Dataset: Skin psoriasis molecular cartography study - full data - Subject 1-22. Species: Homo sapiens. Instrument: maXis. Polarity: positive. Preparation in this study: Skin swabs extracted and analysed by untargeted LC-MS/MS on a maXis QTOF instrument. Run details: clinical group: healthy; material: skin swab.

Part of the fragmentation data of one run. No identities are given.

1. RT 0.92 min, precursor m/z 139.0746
#mass Height
79.4822 209
95.0494 140
139.0719 999

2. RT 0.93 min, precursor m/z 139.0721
#mass Height
116.9648 386
139.0728 999

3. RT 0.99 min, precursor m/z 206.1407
#mass Height
122.0599 99
130.0481 133
131.0019 97
132.0785 62
167.8262 24
170.1152 111
181.9468 79
188.0690 475
189.0801 99
206.1390 999

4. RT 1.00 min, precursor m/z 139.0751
#mass Height
121.0393 999
134.9780 741

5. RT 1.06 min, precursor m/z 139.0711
#mass Height
101.9811 68
129.9812 72
139.0723 999

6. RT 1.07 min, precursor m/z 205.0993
#mass Height
76.0763 226
145.9236 80
146.0580 95
159.0896 144
164.9699 91
169.0824 118
170.1155 131
187.0049 118
187.1333 73
188.0681 999

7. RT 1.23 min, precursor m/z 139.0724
#mass Height
100.6793 46
116.9642 89
139.0732 999

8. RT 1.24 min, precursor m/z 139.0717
#mass Height
121.0383 77
139.0732 999

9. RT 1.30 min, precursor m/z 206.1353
#mass Height
102.0571 213
103.0756 297
135.9405 321
144.0831 406
146.0679 237
159.0915 227
170.1128 628
171.1229 351
188.0713 999
188.1253 415
189.0772 317
189.1292 213

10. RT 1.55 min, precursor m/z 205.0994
#mass Height
116.0038 106
132.0813 134
145.0977 62
146.0573 237
147.0646 79
176.0072 93
187.0004 122
187.9969 82
188.0710 999
189.0752 72
205.0963 419

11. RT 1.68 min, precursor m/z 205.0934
#mass Height
127.0710 24
144.0751 26
146.0608 39
159.0925 61
170.0538 34
187.9561 24
188.0717 999
189.0744 131
205.0944 165

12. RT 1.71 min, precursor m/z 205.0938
#mass Height
117.0700 31
119.0687 45
137.0562 34
146.0596 193
170.0634 39
176.0175 38
181.9550 40
186.9230 35
188.0421 39
188.0700 999
189.0739 148
205.0943 308

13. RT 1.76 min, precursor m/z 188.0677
#mass Height
88.9522 39
118.0639 84
141.9564 84
142.0690 88
146.9792 29
153.0934 62
159.9684 101
163.0121 42
177.0213 82
181.9509 116
188.0698 999

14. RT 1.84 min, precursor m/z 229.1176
#mass Height
114.9640 269
118.0782 755
164.9071 314
176.9806 264
183.1067 999
186.9434 203
186.9601 254
187.0000 243
187.0653 86
211.1012 340
211.1265 243

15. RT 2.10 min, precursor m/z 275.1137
#mass Height
127.0763 144
190.0447 69
221.0755 88
230.0726 96
231.0209 125
234.9464 184
273.1435 104
273.1725 157
275.1120 999

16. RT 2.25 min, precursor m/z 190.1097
#mass Height
118.0836 41
144.0998 999
172.0962 372
173.1020 89

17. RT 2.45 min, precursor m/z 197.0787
#mass Height
125.0627 290
151.0321 202
152.0439 295
152.0808 256
169.1323 521
176.0124 182
178.0956 182
181.0804 280
188.9747 276
197.0785 999

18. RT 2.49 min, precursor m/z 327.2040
#mass Height
89.0547 218
97.1023 214
115.9605 264
133.0844 999
197.0461 253
209.1031 218
221.1363 357
239.1488 218
264.9582 50
269.1324 157
283.1679 71
302.0205 178
311.2981 200

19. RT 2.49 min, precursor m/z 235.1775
#mass Height
86.0973 999
167.0695 105
177.0826 174
178.0816 110
201.1544 143
202.9895 148
216.9662 130

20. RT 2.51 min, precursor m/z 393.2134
#mass Height
102.0525 725
149.0207 886
249.1098 854
272.0882 580
275.0482 918
280.0252 564
326.9257 516
327.0429 999
354.0139 903
371.0649 500
373.1477 451
391.1992 773

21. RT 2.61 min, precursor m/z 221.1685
#mass Height
86.0952 999
87.1028 484
190.1347 295

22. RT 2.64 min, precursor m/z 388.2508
#mass Height
133.0899 210
137.0986 220
177.1091 280
231.0650 42
243.0141 164
329.1588 203
348.3151 101
364.9559 140
371.2325 859
372.1030 42
372.2291 143
373.2182 133
388.2556 999

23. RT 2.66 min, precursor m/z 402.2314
#mass Height
87.0400 145
103.0397 161
156.8611 68
167.0741 126
171.1378 210
177.1177 159
191.0878 114
193.1035 91
207.1042 117
220.0430 154
250.9561 119
251.1448 124
279.0851 54
283.1714 79
300.1609 114
327.1822 26
357.2070 68
367.1945 89
380.8894 98
385.1701 42
385.2081 999
386.2069 558
389.7092 51
402.2288 152

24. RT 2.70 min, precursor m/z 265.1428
#mass Height
84.0790 117
137.0588 161
174.0985 36
175.0787 75
187.1163 168
194.0822 124
211.1100 77
215.0750 90
221.0988 86
247.0343 69
247.1369 180
263.0417 92
265.1431 999

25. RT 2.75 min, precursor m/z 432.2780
#mass Height
89.0579 43
133.0853 315
134.0891 33
135.1057 68
165.0511 38
177.1143 188
197.1298 40
207.0932 30
221.1358 91
227.1263 40
239.1507 45
248.0928 55
254.1372 33
277.1273 35
294.1855 56
309.1913 42
311.0437 45
327.1938 64
328.2040 41
353.2079 43
380.2172 33
403.1469 30
412.1868 39
415.2530 999
416.2592 249
417.2494 85
430.1738 45
432.2717 573

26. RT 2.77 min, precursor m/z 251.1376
#mass Height
191.1038 999
251.1405 142

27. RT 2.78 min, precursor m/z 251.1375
#mass Height
191.1044 999
192.1080 279
232.1175 94

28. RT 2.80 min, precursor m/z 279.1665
#mass Height
120.0796 999
149.0217 212
190.0819 135
201.0371 157
211.0809 313
212.0765 296
221.0721 157
225.1023 229
236.0560 140
237.0919 174
260.0734 106
279.1653 965

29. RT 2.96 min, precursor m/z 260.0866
#mass Height
149.0914 109
196.1033 104
201.1271 111
207.1034 101
214.0037 48
238.9417 83
241.1599 126
242.1833 124
243.0423 172
243.1162 96
244.1315 144
260.0880 999

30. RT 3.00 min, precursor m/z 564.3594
#mass Height
133.0806 104
167.0626 77
224.0509 49
243.0357 156
251.9112 145
279.0188 115
279.1199 187
300.0908 145
301.1046 137
307.1532 187
309.1970 88
321.9393 96
371.1900 63
425.1356 118
485.0210 178
495.8371 135
506.9753 77
513.1771 187
523.1618 102
542.7000 49
543.0151 132
547.3452 820
548.3443 107
562.2417 66
564.3645 999

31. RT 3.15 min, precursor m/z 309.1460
#mass Height
103.0413 115
109.1049 60
121.0444 93
161.0980 77
174.0803 31
185.0947 79
212.0294 39
247.1072 77
285.8067 36
291.1338 118
292.2024 70
307.1101 82
309.1445 999

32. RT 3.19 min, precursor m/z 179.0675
#mass Height
147.0423 201
158.2076 131
161.0607 291
179.0687 999

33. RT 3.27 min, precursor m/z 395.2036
#mass Height
139.0458 238
211.0939 384
345.0056 168
349.4199 119
350.1259 119
359.1590 126
360.0940 63
362.9943 178
391.1852 140
393.1913 112
395.2075 999

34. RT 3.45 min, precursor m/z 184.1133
#mass Height
79.0212 187
91.0567 46
97.9680 99
115.0577 147
118.9495 83
137.1279 129
161.1009 999
163.1103 336
179.1076 119
181.1232 157

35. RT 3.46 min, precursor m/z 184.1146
#mass Height
100.0710 102
115.0594 74
124.0871 125
131.9766 190
139.1100 81
141.9561 157
145.1065 93
155.1241 99
156.1363 280
161.0975 668
163.1173 72
179.1120 338
181.1289 65
184.1141 999

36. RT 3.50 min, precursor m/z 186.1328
#mass Height
79.0187 137
122.0987 113
126.0324 94
126.0754 27
127.0926 143
128.9550 88
145.0993 162
162.0958 53
163.1154 827
163.9645 131
164.1176 141
180.1043 135
181.1242 305
186.1314 999

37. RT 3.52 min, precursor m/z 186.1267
#mass Height
79.0202 118
90.0433 76
115.0562 58
121.0974 51
127.0967 80
145.9266 99
162.0973 60
163.0016 71
163.1153 999
164.0497 57
164.1197 84
165.1073 84
178.0627 70
181.1212 102
182.1322 227
186.1306 441

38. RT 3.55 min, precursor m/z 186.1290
#mass Height
121.0689 96
128.0928 87
152.1249 59
162.1031 63
163.1146 999
164.1204 122
181.1251 508
186.1295 541

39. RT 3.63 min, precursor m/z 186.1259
#mass Height
127.0881 81
128.1007 56
135.0832 81
145.1115 122
163.1154 999
163.9708 98
164.1154 50
170.0512 73
181.1242 397
186.1291 699

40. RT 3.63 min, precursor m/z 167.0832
#mass Height
124.0841 241
125.9833 158
143.9977 388
149.1198 49
165.0805 158
167.0865 999

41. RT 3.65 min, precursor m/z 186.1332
#mass Height
89.0419 120
121.1016 159
127.0903 114
139.0790 134
143.9992 95
145.1080 297
163.1147 999
164.1189 169
181.1234 493
182.1268 104
186.1310 743

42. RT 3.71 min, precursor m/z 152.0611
#mass Height
94.0286 152
124.0844 128
152.0605 999

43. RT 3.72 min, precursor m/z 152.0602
#mass Height
151.0517 88
152.0604 999

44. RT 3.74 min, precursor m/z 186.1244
#mass Height
79.0214 108
93.0324 58
94.0420 72
95.0156 57
117.0748 109
118.0721 87
127.0960 45
128.0965 94
145.1051 60
163.1158 999
177.0161 70
181.1262 296
182.1323 100

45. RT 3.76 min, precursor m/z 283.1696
#mass Height
107.0491 999
109.0570 202
121.0664 43
153.0639 53
181.1608 179
198.0075 136
211.0769 202
219.1467 189
266.1306 36
273.9688 69
283.1660 698

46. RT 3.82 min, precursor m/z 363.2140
#mass Height
109.1030 76
121.0704 94
122.0710 101
159.1140 104
160.0727 105
161.1259 87
167.0709 87
174.0708 87
181.0464 73
191.1423 71
217.1236 125
221.1327 111
225.1311 186
239.1363 85
241.1484 96
245.2095 89
268.1394 72
268.1856 75
283.1853 73
293.1952 78
301.1381 82
305.6873 78
309.1950 143
312.1724 72
327.2012 89
328.1931 114
345.2056 79
363.2120 999

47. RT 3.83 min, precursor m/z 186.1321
#mass Height
89.0407 47
95.0149 63
103.0523 47
127.0880 56
145.1007 320
163.1148 999
164.1190 231
177.0189 63
180.9072 36
181.1290 326
181.8703 32
181.9578 81
182.1349 80
186.1308 908

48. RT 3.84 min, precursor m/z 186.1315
#mass Height
121.0622 64
127.0939 198
143.0921 100
145.1036 103
163.1147 999
164.1175 257
176.0210 47
181.1265 279
182.1277 139
186.1308 558

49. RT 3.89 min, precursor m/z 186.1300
#mass Height
79.0236 42
127.0908 24
145.1025 51
163.0003 21
163.1150 771
164.1224 56
181.1248 120
181.9569 41
182.1289 52
186.1300 999

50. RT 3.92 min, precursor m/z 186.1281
#mass Height
97.0484 52
121.0670 56
123.0764 34
124.0341 28
127.0932 37
134.0059 72
144.9903 67
145.1057 117
145.8859 42
146.1150 45
146.9560 36
163.1144 999
164.1186 113
181.1236 362
181.9569 54
186.1284 555

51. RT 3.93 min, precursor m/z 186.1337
#mass Height
75.0268 70
79.0225 52
140.9999 34
142.1562 38
145.1034 115
146.1105 38
155.0730 105
163.1135 999
164.1203 76
180.0181 45
181.1264 337
186.1311 847
